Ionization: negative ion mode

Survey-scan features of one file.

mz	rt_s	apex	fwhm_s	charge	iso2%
518.078	359	3.6e1	6	-	-
993.181	359	3.5e1	3	-	-
170.835	359	2.4e1	11	-	-
625.004	359	2.3e1	4	-	-
1000.278	359	2.2e1	4	-	-
210.897	359	1.5e1	3	-	-
223.064	359	1.3e1	4	-	-
476.621	359	6.6e1	4	-	-
611.967	359	5.7e1	6	-	-
476.757	359	5.1e1	2	-	-
1124.367	359	3.2e1	6	-	-
1486.257	359	2.9e1	5	-	-
477.479	359	1.8e1	4	-	-
546.070	360	5.4e1	5	-	-
496.103	360	3.9e1	6	-	-
248.848	360	2.6e1	5	-	-
549.036	360	2.5e1	4	1	-
992.203	360	2.0e1	4	-	-
226.882	360	1.8e1	4	-	-
1059.139	360	1.7e1	3	-	-
186.862	360	1.7e1	3	-	-
476.430	360	1.7e1	5	-	-
646.966	360	1.6e1	4	-	-
1092.353	360	9.1e0	4	-	-
532.024	360	5.2e1	6	-	-
1011.145	360	4.4e1	5	-	-
1022.152	360	4.3e1	4	-	-
1023.126	360	1.9e1	3	-	-
533.041	360	1.7e1	5	-	-
998.273	361	4.2e1	6	-	-
560.066	361	2.0e1	4	-	-
970.250	361	1.1e1	4	-	-
137.009	361	4.4e1	60	-	-
991.209	361	3.6e1	4	-	-
573.031	361	3.6e1	4	-	-
168.835	361	2.2e1	8	-	-
584.028	361	1.6e1	6	-	-
693.954	361	1.0e1	3	-	-
564.991	362	3.9e1	8	-	-
353.107	362	3.6e1	6	-	-
444.095	362	1.9e1	3	-	-
174.832	362	1.6e1	6	-	-
591.021	362	4.7e1	5	-	-
589.279	362	4.1e1	4	-	-
115.919	362	2.3e1	10	-	-
102.949	362	1.9e1	3	-	-
660.008	362	7.1e0	3	-	-
172.830	363	2.4e1	7	-	-
591.012	364	5.9e1	5	-	-
601.260	364	1.6e1	4	-	-
367.106	364	1.1e1	5	-	-
103.920	364	1.4e1	5	-	-
563.341	366	1.2e1	5	-	-
162.982	366	1.1e1	4	-	-
178.979	366	7.1e0	6	-	-
661.248	367	3.1e1	4	-	-
112.983	367	8.1e0	3	-	-
771.210	367	1.3e1	4	-	-
170.841	368	2.2e1	5	-	-
477.111	368	5.2e1	4	-	-
647.268	368	1.4e1	4	-	-
521.327	369	1.6e1	6	-	-
645.234	369	1.2e1	2	-	-
551.177	370	5.9e1	3	1	-
572.269	370	2.1e1	3	-	-
125.876	370	2.0e1	11	-	-
160.844	370	1.3e1	6	-	-
145.934	370	8.1e0	4	-	-
163.869	371	7.1e0	7	-	-
195.812	371	7.1e0	5	-	-
100.933	371	1.3e1	4	-	-
127.869	372	1.1e1	4	-	-
640.110	372	1.0e1	5	-	-
736.104	372	8.3e0	4	-	-
789.261	372	3.7e1	7	-	-
162.977	372	9.0e0	5	-	-
141.869	372	7.0e0	5	-	-
491.164	373	1.4e1	3	-	-
665.262	373	8.1e0	8	-	-
136.871	373	8.1e0	6	-	-
197.812	373	7.1e0	8	-	-
134.983	373	9.1e0	2	-	-
888.185	373	7.4e0	4	-	-
633.235	374	7.1e0	4	-	-
112.985	375	7.1e0	7	-	-
173.874	376	9.8e0	5	-	-
519.312	377	3.5e1	10	-	-
690.076	378	7.2e0	5	-	-
507.261	378	3.1e1	3	-	-
561.329	378	1.6e1	5	-	-
160.844	378	1.1e1	4	-	-
101.939	378	7.8e0	10	-	-
616.284	379	3.4e1	6	-	-
183.008	380	1.3e1	5	-	-
632.247	380	1.1e1	7	-	-
134.986	380	8.1e0	5	-	-
675.263	380	5.5e1	8	-	-
172.829	380	2.5e1	4	-	-
619.316	380	1.2e1	3	-	-
494.098	380	1.1e1	5	-	-
577.318	380	9.9e0	3	-	-
615.281	381	5.5e1	9	-	-
573.285	381	1.7e1	4	-	-
630.082	381	1.7e1	5	-	-
341.113	381	1.7e1	7	-	-
170.834	381	2.5e1	3	-	-
136.871	381	1.1e1	3	-	-
206.977	381	1.0e1	4	-	-
645.265	381	1.0e1	5	-	-
642.109	382	2.0e1	6	1	-
173.870	382	1.8e1	3	-	-
601.278	382	1.4e1	4	-	-
618.272	382	1.2e1	5	-	-
617.261	383	2.7e1	5	-	-
612.129	383	2.7e1	4	-	-
641.109	383	4.8e1	3	-	-
125.877	383	2.4e1	7	-	-
670.132	383	9.1e0	4	-	-
597.103	383	7.7e0	4	-	-
595.107	384	3.2e1	8	-	-
102.948	384	2.1e1	18	-	-
160.846	384	1.7e1	9	-	-
179.108	385	2.8e1	2	-	-
100.934	385	1.8e1	8	-	-
103.918	385	1.9e1	8	-	-
180.860	386	1.1e1	5	-	-
103.923	386	1.0e1	4	-	-
134.893	386	8.5e0	6	-	-
365.211	386	6.5e0	3	-	-
146.941	387	1.2e1	5	-	-
178.979	387	7.1e0	7	-	-
624.202	388	4.9e1	8	-	-
127.870	388	1.4e1	7	-	-
134.990	388	1.0e1	10	-	-
135.904	388	7.1e0	4	-	-
114.934	389	8.3e0	9	-	-
172.832	390	3.0e1	6	-	-
168.837	390	2.1e1	3	-	-
125.873	390	2.1e1	11	-	-
162.983	390	8.8e0	5	-	-
478.119	391	5.4e1	7	1	-
117.930	391	1.7e1	12	-	-
476.114	391	1.1e1	4	-	-
599.253	391	7.1e0	5	-	-
115.919	392	1.8e1	11	-	-
136.871	392	8.1e0	5	-	-
206.964	392	7.1e0	7	-	-
102.949	393	2.6e1	7	-	-
789.263	393	1.4e1	8	-	-
134.896	393	7.3e0	4	-	-
543.330	395	9.2e0	5	-	-
141.868	395	7.1e0	4	-	-
134.869	396	1.1e1	2	-	-
561.321	396	1.4e1	6	-	-
573.290	396	1.3e1	6	-	-
543.303	397	1.1e1	7	-	-
206.977	397	7.9e0	7	-	-
115.922	398	2.0e1	8	-	-
134.988	398	7.1e0	5	-	-
114.938	398	6.5e0	6	-	-
176.840	398	1.0e1	4	-	-
170.834	399	3.1e1	10	-	-
168.838	399	1.8e1	4	-	-
603.316	400	2.2e1	7	-	-
183.012	400	1.4e1	7	-	-
761.178	400	7.5e0	5	-	-
677.260	400	2.7e1	2	-	-
123.904	400	8.6e0	3	-	-
341.114	401	3.8e1	9	-	-
634.247	401	1.4e1	3	-	-
661.255	401	4.4e1	9	-	-
478.202	401	4.3e1	4	-	-
490.126	401	3.6e1	6	-	-
616.247	401	3.2e1	4	-	-
100.933	401	1.3e1	6	-	-
492.104	402	2.3e1	6	-	-
162.987	402	8.1e0	3	-	-
686.153	402	7.1e0	4	-	-
115.919	402	2.0e1	4	-	-
625.216	402	1.2e1	3	-	-
478.191	403	3.8e1	5	-	-
160.843	403	2.1e1	6	-	-
656.177	403	7.1e0	4	-	-
206.970	403	1.0e1	4	-	-
146.935	404	1.1e1	12	-	-
102.947	404	2.6e1	7	-	-
662.252	405	1.0e1	4	-	-
123.900	405	7.1e0	7	-	-
631.236	406	1.1e1	6	-	-
576.297	406	6.1e0	3	-	-
618.251	406	1.2e1	6	-	-
654.180	406	7.1e0	4	-	-
628.231	406	6.2e0	3	-	-
506.103	407	2.1e1	2	-	-
585.239	407	1.1e1	4	-	-
700.201	407	8.1e0	4	-	-
629.268	407	6.6e0	5	-	-
199.804	407	6.1e0	6	-	-
172.831	407	2.8e1	3	-	-
615.237	407	2.0e1	4	-	-
174.829	407	1.9e1	14	-	-
117.928	407	1.9e1	7	-	-
136.872	407	1.2e1	5	-	-
665.322	407	7.1e0	6	-	-
543.318	407	7.1e0	4	-	-
164.838	408	9.1e0	12	-	-
446.130	409	1.8e1	5	-	-
163.869	409	1.4e1	4	-	-
173.876	410	1.4e1	3	-	-
584.255	410	7.1e0	3	-	-
100.930	411	9.1e0	5	-	-
174.871	411	7.1e0	3	-	-
162.841	411	1.7e1	4	-	-
172.832	412	2.8e1	6	-	-
115.920	412	2.4e1	14	-	-
162.985	414	1.0e1	7	-	-
600.290	415	3.7e1	11	-	-
103.920	415	1.3e1	9	-	-
441.221	415	1.0e1	6	-	-
602.308	415	1.0e1	6	-	-
101.939	415	9.3e0	7	-	-
146.940	416	1.5e1	6	-	-
479.245	418	5.5e1	4	-	-
414.224	418	1.2e1	6	-	-
563.324	419	6.1e0	4	-	-
622.127	419	7.1e0	3	-	-
102.947	420	2.8e1	12	-	-
168.834	420	1.9e1	4	-	-
117.927	420	1.4e1	5	-	-
573.291	420	9.1e0	6	-	-
117.931	421	1.5e1	4	-	-
174.880	421	1.2e1	6	-	-
170.832	422	4.3e1	12	-	-
168.838	422	3.3e1	7	-	-
159.871	423	1.1e1	2	-	-
127.870	424	2.1e1	4	-	-
195.813	424	1.8e1	8	-	-
141.866	424	1.0e1	5	-	-
138.869	424	6.1e0	4	-	-
172.831	424	2.9e1	10	-	-
134.987	424	1.1e1	8	-	-
159.874	424	1.0e1	9	-	-
545.251	425	6.1e0	5	-	-
100.928	425	1.1e1	4	-	-
117.924	426	1.8e1	4	-	-
207.825	426	8.8e0	5	-	-
162.981	426	9.7e0	6	-	-
178.859	426	9.5e0	4	-	-
125.874	427	3.5e1	27	-	-
327.218	427	7.1e0	3	-	-
103.920	428	1.5e1	16	-	-
145.926	428	1.0e1	7	-	-
137.008	429	4.7e1	32	-	-
172.832	430	2.7e1	3	-	-
599.273	430	2.0e1	6	-	-
183.014	430	1.6e1	15	-	-
100.932	431	1.9e1	4	-	-
199.806	431	1.5e1	5	-	-
170.837	432	3.6e1	21	-	-
168.836	432	2.6e1	4	-	-
141.870	432	8.7e0	7	-	-
134.863	432	6.8e0	4	-	-
598.284	432	3.7e1	4	-	-
174.831	432	1.4e1	4	-	-
101.941	432	1.0e1	5	-	-
195.812	433	2.5e1	6	-	-
183.018	433	1.6e1	4	-	-
136.875	433	1.2e1	4	-	-
555.283	433	8.1e0	5	-	-
136.866	433	7.3e0	4	-	-
162.837	434	2.4e1	7	-	-
145.936	434	7.1e0	5	-	-
197.808	434	2.7e1	13	-	-
146.943	435	1.3e1	7	-	-
160.842	435	3.9e1	13	-	-
134.991	435	1.1e1	6	-	-
598.276	436	2.7e1	4	-	-
129.869	436	8.1e0	5	-	-
159.869	436	7.8e0	4	-	-
178.980	437	1.2e1	7	-	-
161.864	438	1.7e1	6	-	-
136.876	438	8.2e0	4	-	-
197.811	440	3.0e1	3	-	-
160.846	440	2.6e1	5	-	-
100.930	440	1.1e1	5	-	-
159.872	442	1.0e1	3	-	-
125.874	442	3.9e1	11	-	-
172.829	442	2.8e1	6	-	-
164.840	442	1.1e1	6	-	-
141.869	442	9.9e0	4	-	-
101.939	442	9.1e0	4	-	-
134.870	443	9.4e0	3	-	-
137.010	444	4.0e1	5	-	-
291.187	444	1.6e1	3	-	-
242.173	444	1.6e1	5	-	-
168.838	445	3.1e1	11	-	-
199.805	445	2.2e1	11	-	-
183.018	445	8.1e0	4	-	-
127.871	446	2.6e1	7	-	-
115.923	446	1.6e1	6	-	-
136.872	446	1.2e1	6	-	-
291.181	446	7.7e0	3	-	-
162.982	446	7.8e0	5	-	-
162.838	447	2.9e1	28	-	-
100.926	447	8.1e0	4	-	-
143.867	447	7.1e0	8	-	-
145.932	448	1.1e1	6	-	-
115.920	449	2.4e1	17	-	-
197.808	449	2.1e1	4	-	-
138.871	449	7.4e0	4	-	-
262.855	449	7.1e0	5	-	-
172.832	450	3.6e1	15	-	-
173.866	450	1.1e1	4	-	-
141.867	450	1.0e1	6	-	-
127.873	451	2.7e1	7	-	-
576.077	451	1.1e1	4	-	-
476.103	452	8.8e0	3	-	-
143.110	452	8.1e0	4	-	-
195.807	452	1.9e1	3	-	-
117.929	453	1.7e1	14	-	-
122.892	453	9.1e0	12	-	-
183.011	454	1.5e1	5	-	-
157.864	454	6.1e0	8	-	-
103.922	455	1.3e1	12	-	-
129.871	455	9.3e0	7	-	-
170.834	456	3.6e1	20	-	-
195.812	456	2.1e1	4	-	-
173.871	456	6.7e0	3	-	-
168.835	457	2.0e1	5	-	-
118.989	457	1.1e1	5	-	-
197.809	457	3.0e1	10	-	-
134.891	457	1.7e1	5	-	-
101.943	458	6.1e0	6	-	-
127.868	459	2.4e1	6	-	-
159.872	459	2.1e1	10	-	-
134.988	460	6.5e0	5	-	-
183.017	460	1.3e1	5	-	-
100.927	461	1.1e1	5	-	-
145.930	462	1.3e1	9	-	-
134.984	463	1.2e1	5	-	-
160.841	464	2.8e1	6	-	-
103.919	464	1.3e1	5	-	-
125.874	465	4.2e1	30	-	-
162.841	465	3.0e1	7	-	-
173.874	465	1.3e1	5	-	-
183.013	466	1.1e1	5	-	-
100.929	467	1.2e1	4	-	-
101.944	467	7.1e0	6	-	-
100.933	467	1.2e1	11	-	-
134.898	467	1.1e1	4	-	-
174.880	468	8.7e0	11	-	-
117.927	468	2.0e1	19	-	-
162.836	469	2.9e1	5	-	-
183.017	470	1.8e1	9	-	-
170.834	470	3.4e1	9	-	-
174.830	470	1.5e1	22	-	-
195.809	471	1.8e1	6	-	-
197.808	471	2.6e1	3	-	-
237.148	471	1.2e1	4	-	-
162.988	472	8.1e0	4	-	-
103.922	473	1.6e1	7	-	-
555.286	473	9.1e0	5	-	-
127.874	473	2.2e1	3	-	-
146.938	473	1.5e1	8	-	-
115.922	474	2.2e1	12	-	-
206.971	475	1.2e1	11	-	-
531.279	475	1.8e1	6	-	-
170.835	476	3.5e1	5	-	-
164.840	476	1.1e1	6	-	-
127.869	476	2.3e1	7	-	-
141.865	477	1.0e1	6	-	-
172.833	477	3.4e1	3	-	-
101.939	477	1.1e1	3	-	-
102.951	478	1.9e1	7	-	-
531.264	479	7.1e0	4	-	-
136.871	479	1.0e1	3	-	-
563.107	480	3.5e1	10	-	-
197.813	480	2.7e1	3	-	-
168.837	480	2.6e1	23	-	-
163.861	483	1.3e1	3	-	-
164.827	483	8.1e0	7	-	-
161.862	483	1.4e1	4	-	-
103.923	484	1.6e1	3	-	-
160.843	485	2.8e1	21	-	-
476.099	485	9.2e0	5	-	-
100.931	486	1.7e1	7	-	-
168.833	486	2.0e1	8	-	-
183.016	486	1.5e1	6	-	-
145.930	486	1.2e1	14	-	-
146.934	487	1.0e1	3	-	-
141.867	487	1.5e1	8	-	-
134.894	487	1.4e1	5	-	-
123.902	487	6.6e0	7	-	-
102.948	488	2.4e1	27	-	-
557.276	488	1.3e1	3	-	-
170.835	488	3.9e1	14	-	-
174.832	488	1.3e1	5	-	-
552.067	488	6.1e0	3	-	-
117.929	489	1.5e1	10	-	-
206.968	489	1.3e1	8	-	-
